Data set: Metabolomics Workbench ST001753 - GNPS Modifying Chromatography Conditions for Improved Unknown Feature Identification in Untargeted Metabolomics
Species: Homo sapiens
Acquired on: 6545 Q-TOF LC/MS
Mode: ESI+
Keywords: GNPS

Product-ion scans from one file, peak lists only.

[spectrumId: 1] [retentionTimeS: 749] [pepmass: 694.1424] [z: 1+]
peak_mz  rel. int.
91.053  369
163.053  437
181.068  240
312.021  606
430.030  217
456.962  396
465.082  397
485.843  164
491.981  220
494.657  313
504.933  56
506.059  88
516.297  555
555.176  168
600.095  506
652.209  210
689.964  102
694.138  10000
$$$$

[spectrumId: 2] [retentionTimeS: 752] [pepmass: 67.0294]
peak_mz  rel. int.
40.018  3696
40.969  1238
41.039  10000
67.028  2649
$$$$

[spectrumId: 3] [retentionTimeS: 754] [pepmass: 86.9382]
peak_mz  rel. int.
41.039  7881
42.967  2434
43.055  4373
44.050  3259
44.992  1188
52.031  2502
53.939  988
55.934  2023
57.057  10000
57.933  854
58.067  3977
58.939  988
69.071  825
69.933  5220
70.064  1204
70.942  6035
71.071  3247
$$$$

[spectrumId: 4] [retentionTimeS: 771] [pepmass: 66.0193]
peak_mz  rel. int.
55.544  10000
$$$$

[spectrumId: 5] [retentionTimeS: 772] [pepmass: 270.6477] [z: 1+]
peak_mz  rel. int.
60.057  639
62.982  371
68.982  422
70.066  10000
72.081  1561
77.037  395
86.097  2234
87.098  662
100.111  468
114.126  624
119.083  320
123.082  574
129.102  459
137.036  562
137.062  475
140.035  419
142.041  444
155.080  1117
173.965  356
175.118  1005
205.068  568
209.070  306
210.088  309
229.087  345
238.083  801
$$$$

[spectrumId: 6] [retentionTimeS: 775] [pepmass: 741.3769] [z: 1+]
peak_mz  rel. int.
191.067  125
267.149  308
315.132  752
364.145  551
454.174  284
490.188  350
520.097  267
524.201  76
562.168  1659
577.445  697
582.219  1685
582.318  54
590.110  198
635.194  306
636.659  110
652.666  243
709.946  86
723.366  1191
724.129  392
724.348  591
741.375  10000
$$$$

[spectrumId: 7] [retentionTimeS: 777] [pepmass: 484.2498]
peak_mz  rel. int.
70.065  451
86.096  356
93.043  555
110.071  10000
111.074  690
112.087  493
138.065  583
139.066  417
175.116  928
181.107  2026
182.112  639
209.078  308
209.101  3389
210.106  999
272.128  432
304.179  322
322.184  624
323.184  376
397.204  611
474.755  575
$$$$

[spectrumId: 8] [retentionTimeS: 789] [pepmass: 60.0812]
peak_mz  rel. int.
42.035  956
43.019  1431
44.050  10000
45.058  2246
60.082  576
$$$$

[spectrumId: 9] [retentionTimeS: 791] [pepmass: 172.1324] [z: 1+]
peak_mz  rel. int.
41.054  795
43.071  3613
44.067  2465
55.989  374
56.959  744
57.076  574
57.089  941
57.953  882
58.085  1007
65.983  1835
67.073  571
68.963  351
69.053  343
69.089  2318
70.084  10000
73.047  704
84.102  2737
85.983  580
86.117  1160
93.993  632
96.943  794
97.109  776
98.079  378
98.980  1075
116.091  1469
126.114  3015
126.149  2017
142.033  528
$$$$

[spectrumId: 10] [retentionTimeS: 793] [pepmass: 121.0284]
peak_mz  rel. int.
65.058  10000
67.048  558
93.055  2125
94.061  1721
$$$$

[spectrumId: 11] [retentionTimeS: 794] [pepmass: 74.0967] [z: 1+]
peak_mz  rel. int.
41.054  936
46.046  2844
46.082  10000
56.067  2783
56.953  2500
57.051  2085
57.954  1415
$$$$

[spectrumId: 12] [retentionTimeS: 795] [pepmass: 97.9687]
peak_mz  rel. int.
43.034  996
43.060  537
43.070  1204
55.035  682
55.952  4568
56.067  437
56.961  10000
56.983  809
69.076  762
69.954  567
70.084  964
70.961  355
81.088  729
$$$$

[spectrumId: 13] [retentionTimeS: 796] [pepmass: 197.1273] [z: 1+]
peak_mz  rel. int.
43.034  2776
44.031  1436
59.949  895
70.084  10000
72.100  2683
72.955  2505
79.005  2136
83.080  1614
94.058  2394
95.070  2825
97.086  1163
98.081  2959
100.097  3298
104.980  874
105.092  893
108.993  997
111.110  1215
112.090  999
124.135  5601
135.007  1058
135.112  1592
137.083  2759
139.096  1656
141.161  3245
154.096  2842
168.103  1102
169.156  1205
180.118  1486
$$$$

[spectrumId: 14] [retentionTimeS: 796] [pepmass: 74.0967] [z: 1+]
peak_mz  rel. int.
41.055  2035
41.973  1486
42.049  1451
44.246  685
46.082  10000
50.462  356
56.953  4966
57.053  1622
57.079  3357
58.047  4043
59.055  2915
$$$$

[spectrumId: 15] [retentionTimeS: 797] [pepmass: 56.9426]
peak_mz  rel. int.
42.051  10000
42.071  509
$$$$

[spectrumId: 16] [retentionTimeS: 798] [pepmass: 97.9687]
peak_mz  rel. int.
41.055  2153
42.051  1193
44.039  2598
53.056  884
55.953  2751
56.067  1362
56.961  10000
56.984  2065
68.068  634
69.065  691
69.953  2422
70.083  763
70.961  1201
79.072  346
80.069  691
$$$$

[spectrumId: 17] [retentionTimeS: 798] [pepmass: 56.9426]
peak_mz  rel. int.
42.051  10000
$$$$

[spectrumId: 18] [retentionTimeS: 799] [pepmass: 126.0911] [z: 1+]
peak_mz  rel. int.
40.987  2422
41.055  10000
43.034  1001
43.071  4185
55.035  1036
56.065  316
58.082  485
65.956  312
67.954  998
69.053  8721
69.075  966
69.955  997
70.085  1763
81.090  1997
84.065  3108
84.959  1365
84.980  3469
86.122  310
91.073  480
97.006  469
97.952  1578
98.081  1580
98.117  2297
108.099  1339
110.078  1356
$$$$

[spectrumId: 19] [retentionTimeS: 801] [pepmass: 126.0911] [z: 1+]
peak_mz  rel. int.
40.987  10000
41.055  9097
43.071  2639
53.057  502
54.051  1252
55.072  3787
55.952  6035
56.067  4614
56.983  2390
59.014  1379
65.057  1746
69.053  5942
70.004  865
70.019  1940
70.085  1377
70.961  415
71.014  789
81.955  3381
82.086  2961
83.093  1571
84.065  443
84.979  7544
96.101  939
97.072  2302
97.955  3237
97.974  1102
98.117  1998
110.082  2822
$$$$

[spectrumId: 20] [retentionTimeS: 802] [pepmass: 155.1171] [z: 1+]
peak_mz  rel. int.
41.057  334
42.050  1710
44.066  2625
51.958  591
56.074  960
56.983  1002
67.074  980
69.064  1326
70.048  985
70.084  10000
71.080  961
79.074  649
82.057  848
83.036  679
84.064  1678
84.101  1534
85.953  901
86.116  1083
94.960  825
98.119  513
106.976  1553
111.110  779
112.131  566
127.076  1198
127.108  324
$$$$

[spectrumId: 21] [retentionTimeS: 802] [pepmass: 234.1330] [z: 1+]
peak_mz  rel. int.
43.034  673
44.066  720
55.035  642
55.071  936
57.088  3037
59.066  776
65.984  977
67.073  825
70.085  667
72.065  2219
80.055  856
85.095  716
87.063  1103
88.059  1324
96.103  666
98.041  990
103.096  948
104.092  10000
114.006  762
116.056  777
124.096  675
130.072  1547
131.092  583
133.018  737
137.069  1140
158.013  3237
172.029  3726
191.126  673
$$$$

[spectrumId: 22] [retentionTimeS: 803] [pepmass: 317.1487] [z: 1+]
peak_mz  rel. int.
84.065  3242
86.116  1148
94.085  712
102.113  1174
111.102  703
139.096  1031
197.151  1102
198.113  791
210.114  641
212.129  10000
213.134  873
225.121  1180
226.145  1588
227.140  661
237.134  645
239.141  4404
240.125  7930
244.152  820
245.171  701
254.137  993
254.157  1063
264.125  638
272.152  817
281.152  1549
282.137  1111
287.160  826
297.157  655
299.161  2700
$$$$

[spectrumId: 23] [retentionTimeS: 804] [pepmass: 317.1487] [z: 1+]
peak_mz  rel. int.
44.067  1827
69.089  1017
70.092  1133
84.065  8770
86.117  10000
87.120  1522
102.113  4133
103.113  1989
110.093  2527
157.108  1166
166.087  963
197.123  1460
209.126  1210
212.130  7222
213.125  973
225.121  2078
226.122  2079
226.145  2632
227.141  969
239.141  4136
240.125  8428
244.156  4077
253.158  989
254.142  2505
271.167  1586
282.132  2214
296.157  3816
299.164  1688
$$$$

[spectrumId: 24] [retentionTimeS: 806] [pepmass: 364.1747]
peak_mz  rel. int.
60.064  5684
70.084  9507
71.069  1130
84.064  1080
86.117  1879
110.093  10000
112.109  2756
121.063  1187
122.094  1954
152.104  2043
167.113  1306
175.142  2832
195.106  1722
225.121  1208
238.104  1613
241.151  1353
254.149  1498
259.136  1708
272.158  3188
274.141  1476
298.170  1443
309.676  3496
330.680  1479
335.186  1449
338.183  1475
338.689  1359
338.854  1063
358.186  1729
$$$$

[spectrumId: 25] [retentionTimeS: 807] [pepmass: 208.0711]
peak_mz  rel. int.
41.055  668
55.036  6763
68.068  1097
72.100  1366
81.065  1779
83.081  1006
91.074  558
92.071  881
93.065  3311
93.970  961
94.074  10000
95.079  1354
108.076  5430
109.096  1068
110.093  7168
118.062  834
119.081  1125
136.075  1157
137.095  807
145.087  860
146.094  7817
147.100  576
152.162  491
165.105  623
166.015  777
176.982  565
190.080  530
190.147  515
$$$$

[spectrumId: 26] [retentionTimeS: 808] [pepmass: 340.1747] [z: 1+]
peak_mz  rel. int.
44.067  1118
60.064  381
69.088  518
70.048  562
70.084  2581
84.065  3591
86.117  10000
87.074  588
87.121  440
110.094  1470
112.108  1617
166.084  611
175.143  734
191.139  651
197.127  543
197.151  1292
207.110  377
208.095  1460
209.126  566
212.090  695
225.121  4988
226.123  513
232.141  816
255.129  605
272.157  718
278.149  641
296.157  3083
309.139  373
$$$$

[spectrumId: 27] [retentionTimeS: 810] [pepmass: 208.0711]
peak_mz  rel. int.
41.055  1758
55.036  10000
68.067  742
71.032  1227
81.064  1017
83.080  1104
91.076  638
93.066  3240
94.073  5435
95.081  686
106.051  455
108.077  9243
109.085  878
110.093  5967
119.082  1088
134.985  734
146.094  9561
166.051  740
166.975  710
176.986  414
190.086  577
190.147  436
$$$$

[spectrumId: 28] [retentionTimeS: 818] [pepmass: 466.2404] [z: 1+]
peak_mz  rel. int.
73.031  2668
102.053  3108
110.070  10000
120.079  1744
127.122  2603
129.062  3840
130.052  2739
130.088  1929
138.064  3193
160.005  3093
175.117  2058
226.137  2512
278.117  4341
291.093  1647
296.134  8882
325.173  2561
333.160  2050
336.170  2629
359.237  2659
376.102  2458
408.231  3845
409.217  2046
421.801  1995
423.203  2070
424.146  5229
438.237  6982
452.216  1864
466.240  8228
$$$$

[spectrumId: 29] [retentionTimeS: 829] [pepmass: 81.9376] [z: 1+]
peak_mz  rel. int.
40.989  10000
41.011  359
41.027  2181
51.022  1859
53.040  6624
54.034  5090
55.055  2922
56.966  893
65.039  3141
66.044  1992
67.040  2419
$$$$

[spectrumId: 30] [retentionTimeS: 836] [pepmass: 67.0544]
peak_mz  rel. int.
41.040  5910
67.053  10000
$$$$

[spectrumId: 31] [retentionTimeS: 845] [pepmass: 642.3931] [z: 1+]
peak_mz  rel. int.
84.045  453
175.114  693
194.079  1763
211.141  4158
254.031  773
313.071  637
359.185  962
417.243  3237
447.117  2327
448.117  710
449.095  350
449.128  1978
454.226  1046
458.145  893
466.992  2251
475.955  604
486.069  1296
526.760  1050
529.269  2413
536.200  825
569.268  449
571.229  1213
604.094  534
606.190  1282
625.355  345
629.789  4734
629.906  318
642.387  10000
$$$$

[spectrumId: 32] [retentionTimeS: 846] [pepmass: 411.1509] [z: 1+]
peak_mz  rel. int.
72.080  4932
86.095  6104
107.047  2502
110.072  3721
158.881  3484
174.000  3081
183.060  5015
185.128  2834
188.961  4038
190.948  1648
195.082  5303
216.054  3032
217.069  10000
218.054  4392
227.881  2798
236.049  2021
242.078  2888
246.008  1670
252.874  4937
266.016  2452
278.117  1694
279.034  4138
318.944  5674
321.215  3140
339.011  1720
351.078  2542
375.063  3281
384.074  3308
$$$$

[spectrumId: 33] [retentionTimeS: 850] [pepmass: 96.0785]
peak_mz  rel. int.
42.037  952
53.940  8774
68.057  5601
69.028  2040
69.044  10000
77.040  2058
81.044  1692
$$$$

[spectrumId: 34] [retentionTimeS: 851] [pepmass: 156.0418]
peak_mz  rel. int.
42.033  2839
43.055  10000
44.058  9878
51.939  5068
52.940  3450
55.934  2654
58.063  3308
59.050  2141
69.071  1497
69.932  1315
70.957  4341
70.979  8813
71.953  6807
71.991  338
72.042  2134
82.052  5659
83.012  1028
93.041  718
110.068  5249
128.098  5962
156.045  4546
$$$$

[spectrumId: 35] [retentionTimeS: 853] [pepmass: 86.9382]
peak_mz  rel. int.
40.970  2151
41.039  4312
43.055  5029
44.050  10000
44.991  613
46.989  907
56.049  766
57.058  515
70.941  775
71.068  745
$$$$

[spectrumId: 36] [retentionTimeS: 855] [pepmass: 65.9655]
peak_mz  rel. int.
40.018  1826
40.027  1815
42.035  3228
42.059  185
51.023  668
55.958  863
65.966  10000
$$$$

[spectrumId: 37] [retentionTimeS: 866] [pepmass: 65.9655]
peak_mz  rel. int.
40.255  413
51.023  1954
56.965  1814
65.966  10000
$$$$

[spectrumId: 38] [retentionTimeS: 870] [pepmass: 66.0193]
peak_mz  rel. int.
65.966  10000
65.996  251
66.046  1135
66.143  358
$$$$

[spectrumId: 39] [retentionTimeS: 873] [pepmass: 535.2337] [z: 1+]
peak_mz  rel. int.
57.033  936
95.060  1268
110.072  10000
122.069  757
138.067  4321
147.065  793
147.115  979
162.053  1231
171.108  1058
195.085  903
221.103  1318
221.118  1741
239.112  5312
258.139  2037
281.047  2705
309.127  880
342.150  1180
386.175  1482
401.062  2620
402.055  1479
415.028  1157
415.197  969
421.095  1506
438.161  1798
455.094  984
517.220  2688
518.226  776
535.232  6929
$$$$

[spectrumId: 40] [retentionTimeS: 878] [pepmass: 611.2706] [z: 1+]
peak_mz  rel. int.
81.032  1530
102.055  1810
136.073  2494
204.068  1503
211.034  963
212.056  1326
213.097  1633
255.031  1754
265.116  5557
293.112  2446
296.087  1136
303.140  963
332.119  942
380.219  1080
399.109  1295
465.721  1113
481.225  2312
495.166  1555
497.260  1072
520.727  2688
566.258  984
576.243  1035
588.738  1447
594.237  1210
602.265  2659
602.764  6436
603.260  1603
611.269  10000
$$$$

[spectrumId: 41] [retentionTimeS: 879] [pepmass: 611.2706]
peak_mz  rel. int.
70.026  1126
73.046  2410
97.075  1181
110.070  2529
136.076  3047
225.124  753
226.085  943
265.113  1969
266.114  1087
293.111  2715
315.082  2042
339.079  2206
355.067  1495
357.064  2554
370.136  934
397.209  752
399.117  1990
417.113  1089
418.133  1599
445.732  927
495.171  2083
497.253  945
562.213  1022
566.253  915
592.732  911
593.255  3484
602.619  3274
611.262  10000
$$$$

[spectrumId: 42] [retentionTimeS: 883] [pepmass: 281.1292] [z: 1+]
peak_mz  rel. int.
60.045  951
71.086  521
79.056  421
84.045  978
96.045  343
107.052  501
114.051  469
114.999  410
118.962  329
119.036  382
120.081  334
122.095  445
123.042  690
123.056  906
125.020  643
136.061  10000
137.064  556
137.974  375
161.089  455
162.042  2837
163.046  363
176.008  1333
191.080  543
223.093  4814
226.120  374
235.090  585
235.144  477
236.127  522
$$$$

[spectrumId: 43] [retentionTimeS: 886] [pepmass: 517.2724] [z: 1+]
peak_mz  rel. int.
44.051  536
60.045  378
70.064  511
112.086  818
121.009  367
143.044  450
150.052  463
175.117  1272
204.947  411
212.102  390
230.072  384
231.097  311
240.088  519
272.133  1080
289.161  8975
317.095  306
325.842  283
371.056  309
374.923  377
388.152  400
391.695  468
396.975  279
435.186  450
437.072  453
438.235  792
453.710  355
500.237  469
517.271  10000
$$$$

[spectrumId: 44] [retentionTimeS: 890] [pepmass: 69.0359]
peak_mz  rel. int.
41.039  10000
42.035  2052
54.987  1080
$$$$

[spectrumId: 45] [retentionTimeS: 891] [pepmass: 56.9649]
peak_mz  rel. int.
40.298  222
42.034  564
56.965  10000
$$$$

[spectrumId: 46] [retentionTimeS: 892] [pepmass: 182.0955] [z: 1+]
peak_mz  rel. int.
55.935  366
67.043  335
68.033  401
91.054  1031
96.937  537
97.945  638
111.974  321
116.051  1671
117.057  648
123.945  555
133.911  544
136.111  651
137.081  423
147.069  323
165.101  540
167.073  10000
167.124  363
182.095  4963
$$$$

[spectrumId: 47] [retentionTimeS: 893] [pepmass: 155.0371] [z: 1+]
peak_mz  rel. int.
43.018  504
54.986  8521
55.934  306
56.964  1246
66.938  464
69.034  359
69.944  321
83.928  444
96.996  10000
101.039  377
108.043  401
109.067  650
115.003  390
$$$$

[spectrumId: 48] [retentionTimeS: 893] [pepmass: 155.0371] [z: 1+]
peak_mz  rel. int.
43.018  375
50.953  342
53.978  323
54.986  10000
56.942  403
56.965  1359
57.035  356
66.984  326
68.962  739
70.959  631
72.937  773
96.997  8818
106.956  790
109.100  481
$$$$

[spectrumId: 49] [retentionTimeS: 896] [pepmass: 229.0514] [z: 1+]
peak_mz  rel. int.
55.053  1108
70.066  3259
91.053  1229
96.975  473
105.071  659
108.956  1136
110.989  4153
112.968  10000
113.973  1245
113.995  856
117.113  551
118.054  640
125.070  443
126.946  911
127.036  2301
128.999  2832
130.977  1180
139.924  408
142.009  451
150.982  2019
151.072  1104
169.030  411
169.083  1396
171.011  789
181.100  852
185.049  1582
187.016  472
187.975  802
$$$$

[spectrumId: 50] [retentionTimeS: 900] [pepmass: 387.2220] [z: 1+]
peak_mz  rel. int.
84.082  576
86.095  1228
87.099  500
116.071  7036
120.081  1047
167.119  505
173.127  9814
175.117  1218
177.052  968
187.107  6089
191.100  585
197.015  1514
201.122  10000
207.128  1076
224.975  902
232.954  898
248.088  1514
259.071  542
260.160  1432
272.158  1659
277.040  1187
280.817  580
300.152  737
306.951  1306
328.135  824
341.144  514
342.167  921
364.060  632
$$$$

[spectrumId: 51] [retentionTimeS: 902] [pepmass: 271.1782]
peak_mz  rel. int.
58.066  845
60.045  1334
70.066  1217
72.080  1862
85.026  718
86.033  692
94.065  864
105.067  911
115.037  491
118.939  895
120.068  635
126.946  400
135.069  660
140.048  865
149.094  399
164.035  527
167.075  561
180.865  470
182.095  10000
202.978  460
213.100  560
214.062  457
225.003  373
227.066  386
240.073  434
253.046  771
254.038  1213
$$$$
